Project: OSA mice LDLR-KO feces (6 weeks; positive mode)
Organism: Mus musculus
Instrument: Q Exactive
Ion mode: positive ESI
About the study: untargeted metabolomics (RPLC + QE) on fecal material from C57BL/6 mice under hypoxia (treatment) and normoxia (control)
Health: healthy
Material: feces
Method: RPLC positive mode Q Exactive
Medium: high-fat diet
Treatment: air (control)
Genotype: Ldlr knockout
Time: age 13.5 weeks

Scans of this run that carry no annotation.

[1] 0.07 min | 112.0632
70.9420:9 71.9404:5 72.9373:100 88.9523:5 90.9476:51 108.9583:15

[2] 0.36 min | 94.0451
56.9652:9 62.0241:4 71.0293:100 72.0280:19 80.0345:14 81.0331:3 84.0151:4

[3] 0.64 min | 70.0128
56.9652:100 58.5049:3 59.5215:3 67.5102:20

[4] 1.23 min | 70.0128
56.9653:100 58.5050:3 67.5102:19

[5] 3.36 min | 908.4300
126.0220:44 159.1170:9 199.1483:9 208.0637:12 209.1357:17 213.1640:9 227.1430:17 227.1827:6 319.2414:26 320.2458:7 337.2516:49 338.2556:11 462.2672:100 463.2705:31 464.2670:6 480.2780:29 481.2800:9 498.2915:8

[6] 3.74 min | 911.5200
95.0856:5 159.1189:6 213.1639:7 317.2251:5 335.2361:19 337.2515:6 353.2472:66 354.2512:8 355.2629:98 356.2664:12 371.2578:100 372.2609:17 373.2733:76 374.2778:9 389.2686:40 407.2804:9 408.3125:11 424.3058:17

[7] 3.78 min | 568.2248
393.2100:29 394.2208:6 411.2206:70 412.2240:19 429.2313:49 430.2360:13 447.2416:52 448.2467:13 465.2624:6 491.1838:5 509.1883:19 510.2012:4 527.1255:4 527.1989:100 528.2027:32 529.2098:6 545.2081:25 546.2137:7

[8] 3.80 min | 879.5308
145.1012:3 159.1166:4 199.1483:3 213.1636:6 227.1788:3 241.1949:4 319.2415:4 337.2517:5 355.2627:100 356.2661:26 373.2732:64 374.2766:16

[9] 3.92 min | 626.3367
67.0545:12 85.0648:6 95.0491:6 113.0597:9 126.0220:100 159.1167:4 220.0636:9 238.0741:68 239.0770:6 253.1949:4 269.1889:4 307.2404:4 325.2529:3 335.2363:6 353.2468:9 371.2573:5

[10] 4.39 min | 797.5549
105.0709:4 135.1183:3 145.1029:3 147.1190:7 159.1187:10 161.1335:5 211.1505:4 245.1556:4 247.1726:11 337.2556:6 353.2534:8 355.2220:5 355.2627:81 356.2672:15 371.2636:8 373.2733:100 374.2760:21 389.2751:10

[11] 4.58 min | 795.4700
369.2504:9 387.2562:10 409.2351:100 410.2380:29

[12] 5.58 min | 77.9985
52.0187:100 53.0030:4 54.0108:5 55.0183:5 55.9351:7 56.6175:3 61.0113:7 62.0190:4 62.1958:3 63.9981:30 64.7035:3 72.9373:84 74.2759:4

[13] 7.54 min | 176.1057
68.0497:4 82.0526:46 83.0605:4 93.0447:6 94.0525:23 95.0604:22 108.0682:12 120.0556:6 134.0714:47 135.0792:100 136.0826:8 153.0896:5 161.0819:9 176.1057:66

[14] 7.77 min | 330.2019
57.9353:11 124.0870:78 148.0868:13 165.1134:72 166.0975:16 182.8914:11 204.8760:41 207.1240:84 208.1274:11 222.8830:19 226.8817:39 240.8973:9 244.8883:58 265.8800:10 266.8725:100 267.8782:10 284.8831:92 308.8992:26

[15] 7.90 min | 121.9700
56.9652:27 70.0128:13 79.0180:100 88.0231:53 121.9661:5

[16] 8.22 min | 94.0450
53.9398:7 64.9555:5 67.0550:5 71.0293:100 72.0280:16 80.0344:31 81.0340:4

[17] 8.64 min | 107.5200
56.9657:4 67.0299:4 67.0550:4 67.9351:18 72.9373:7 79.0550:4 81.0454:3 85.0078:4 86.0064:100 87.0040:8 88.0042:15 90.9484:4 95.0116:15 97.0094:23

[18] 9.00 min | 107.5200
67.9352:12 72.9380:4 77.0018:3 79.0551:3 85.0068:5 86.0064:100 88.0041:7 95.0116:16 97.0092:14
